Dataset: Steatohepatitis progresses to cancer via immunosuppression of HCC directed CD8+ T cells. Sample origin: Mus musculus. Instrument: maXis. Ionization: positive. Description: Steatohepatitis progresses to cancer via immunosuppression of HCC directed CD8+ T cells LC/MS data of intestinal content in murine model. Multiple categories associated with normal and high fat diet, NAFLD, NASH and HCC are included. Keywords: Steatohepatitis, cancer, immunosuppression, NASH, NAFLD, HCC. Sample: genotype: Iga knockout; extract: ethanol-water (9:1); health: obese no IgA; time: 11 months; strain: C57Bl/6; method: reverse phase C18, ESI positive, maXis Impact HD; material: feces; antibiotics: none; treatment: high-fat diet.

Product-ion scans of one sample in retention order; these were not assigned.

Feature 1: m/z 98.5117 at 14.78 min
         m/z          int
-------------------------
     77.9979          122
     79.0003          122
     85.0044          167
     86.0040          103
     87.0042          999
     87.0737           99
     96.0075          597
     97.0094          254

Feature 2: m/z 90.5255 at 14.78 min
         m/z          int
-------------------------
     77.9991           79
     79.0072           24
     87.0034          999
     88.0037          203
     88.0222          170

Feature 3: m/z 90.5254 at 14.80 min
         m/z          int
-------------------------
     77.9987          137
     79.0177           50
     83.9842           25
     87.0039          999
     88.0046           99
     88.0223           61

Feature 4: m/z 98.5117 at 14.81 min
         m/z          int
-------------------------
     77.9981          168
     86.0072          115
     87.0035          999
     88.0104          229
     89.0028          161
     90.9426           82
     95.0309          125
     96.0073          730
     97.0082          158

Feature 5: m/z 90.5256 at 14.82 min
         m/z          int
-------------------------
     77.9977          181
     82.9969           61
     85.0058           21
     86.9775           27
     87.0032          999
     87.0433           28
     88.0073           28
     88.0212          174
     89.0084           26

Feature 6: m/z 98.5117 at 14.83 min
         m/z          int
-------------------------
     86.0055           82
     87.0029          999
     88.0042          186
     88.0195          186
     90.0023           79
     90.9480          186
     95.0109          117
     96.0082          851
     97.0071           63

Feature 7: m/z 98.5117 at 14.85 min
         m/z          int
-------------------------
     77.9990          145
     79.0033           38
     82.9957           40
     86.0051          159
     87.0032          999
     88.0043          158
     90.9471           65
     96.0102          683
     97.0007           88

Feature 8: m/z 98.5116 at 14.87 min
         m/z          int
-------------------------
     77.9976          180
     78.9971           25
     86.0053          104
     87.0031          999
     88.0042           28
     90.9469           57
     96.0095          443
     96.9975           40

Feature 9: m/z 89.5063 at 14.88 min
         m/z          int
-------------------------
     77.9976          125
     86.0039           60
     87.0034          999

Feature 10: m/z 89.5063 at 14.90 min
         m/z          int
-------------------------
     77.0001           30
     77.9977          150
     82.9973           40
     86.0053           28
     87.0035          999
     88.0052           23

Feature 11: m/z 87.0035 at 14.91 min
         m/z          int
-------------------------
     75.0104          942
     75.0570          228
     84.0140          999
     87.0040          343

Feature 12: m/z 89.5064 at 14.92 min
         m/z          int
-------------------------
     77.9979          148
     82.9960           32
     86.0051           64
     87.0033          999
     88.0023           24

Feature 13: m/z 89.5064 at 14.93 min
         m/z          int
-------------------------
     77.9975          167
     82.9971           29
     86.0053           36
     87.0034          999

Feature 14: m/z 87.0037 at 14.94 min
         m/z          int
-------------------------
     77.0045           35
     77.9994          159
     81.9357           17
     84.9592           47
     85.0453           18
     87.0035          999

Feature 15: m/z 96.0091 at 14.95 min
         m/z          int
-------------------------
     77.0020           22
     77.9976          179
     82.9970           73
     86.0061          151
     87.0039          999
     90.9485           66
     96.0082          227

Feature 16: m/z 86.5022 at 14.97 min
         m/z          int
-------------------------
     74.9371           97
     82.9966          114
     84.9587          999

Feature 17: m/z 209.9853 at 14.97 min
         m/z          int
-------------------------
     84.9592          999
     90.9039          217
     90.9481          132
    100.9426          116
    102.9692           96
    125.9862          217
    127.8643          169
    131.9737          124
    133.0867          100
    134.0167          100
    142.9632          100
    143.9964          417
    145.9640          128
    149.0613          136
    150.9066          120
    151.9072           92
    152.9630           76
    161.9742          144
    162.0113          377
    166.9764          108
    167.0142          185
    168.9978           92
    170.9157          120
    171.9539          120
    185.9830           92
    187.0731          169
    188.9924           68
    190.0863           44
    197.9986          108
    205.9887           92
    207.9852           60
    208.1418          104

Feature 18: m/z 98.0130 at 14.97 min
         m/z          int
-------------------------
     77.9976          178
     86.0049           23
     87.0037          999
     88.0041           37
     90.9477           50
     96.0092          292

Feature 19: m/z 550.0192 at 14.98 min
         m/z          int
-------------------------
     74.9308           51
     90.9444           36
    111.9728           38
    115.9601          221
    162.9968           50
    184.9561           34
    228.8900           37
    244.9378           38
    245.9382           42
    246.9875           32
    247.9364           58
    266.9351           38
    268.9336           32
    290.8427           36
    320.9220           37
    321.9318           41
    416.2063           34
    429.3311           39
    449.3036           39
    454.3080           40
    459.0004           54
    463.9708           47
    470.9891           79
    488.3134           36
    489.1251           40
    492.7840           36
    502.6036           34
    510.9190           39
    511.1618           34
    520.3567           58
    525.9893           74
    526.5182           39
    526.9962          999
    527.4954          130
    527.9956          105
    538.5000           98

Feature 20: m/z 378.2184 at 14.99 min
         m/z          int
-------------------------
     82.9563           70
    132.9178           83
    133.9734           78
    139.9911           83
    149.0180          101
    156.9567           75
    157.0016           75
    164.9859          130
    166.0054          112
    173.9942           75
    183.0098           73
    200.0386           70
    205.0179           75
    247.9131           88
    248.8775           70
    253.8900           91
    311.1922           81
    318.0792           91
    331.2113           75
    331.8575           86
    334.1606           86
    334.3211           96
    334.9688           83
    335.1728          398
    336.1722          216
    337.1872          289
    337.2224           73
    338.1873          101
    340.2035           86
    348.2662          133
    352.0204           88
    353.2027           99
    355.1994          999
    362.2291           75
    366.8593           81
    375.2620           81

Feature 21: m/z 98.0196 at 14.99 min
         m/z          int
-------------------------
     77.9977          109
     86.0062           31
     87.0033          999
     88.0040           53
     89.0030           20
     90.9465           60
     96.0096          252

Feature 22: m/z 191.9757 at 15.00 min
         m/z          int
-------------------------
     89.0595           58
     90.8835           58
     90.9457          150
     94.0730           69
     98.9755          121
    113.9641           67
    114.0274           60
    118.9951           78
    126.9625           60
    130.9952           74
    131.9550           58
    132.9590          267
    132.9865           76
    133.9638          103
    142.9259           58
    143.9756           81
    144.9580          168
    146.9767           72
    148.9896          394
    149.0121           81
    149.9897          148
    150.9628          177
    151.0098           85
    151.9500           72
    151.9790           60
    153.9762          146
    155.9689           67
    164.9847          999
    165.9707           81
    167.9682           67
    168.1037           60
    170.0521           58
    174.9842           69
    176.0027          112
    178.1009           90
    190.1113           63

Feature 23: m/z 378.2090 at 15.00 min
         m/z          int
-------------------------
    100.9687           94
    124.9715           90
    154.9842          108
    161.0015           97
    165.0028          150
    165.0363           94
    169.0335          108
    170.0016           87
    185.0132          160
    192.9467          108
    201.0328          101
    209.0844           97
    221.1037          122
    228.8723           84
    230.8880          115
    250.9093           90
    274.8898          101
    283.1134          108
    306.3716          118
    321.1809          104
    327.8624          104
    329.8790          111
    330.8539          118
    333.0798          164
    334.1647          160
    334.8503           94
    335.1676          567
    336.1765          407
    337.1767          452
    338.1932          104
    339.2233          216
    344.0146          101
    353.1733          101
    355.1923          999
    356.1960          205
    360.9473           84

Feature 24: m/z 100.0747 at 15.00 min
         m/z          int
-------------------------
     77.9981          120
     78.9983           35
     87.0037          999
     88.0048           92
     88.9993           26
     90.9474          168
     96.0094          366
     97.0089           79
    100.0759           25
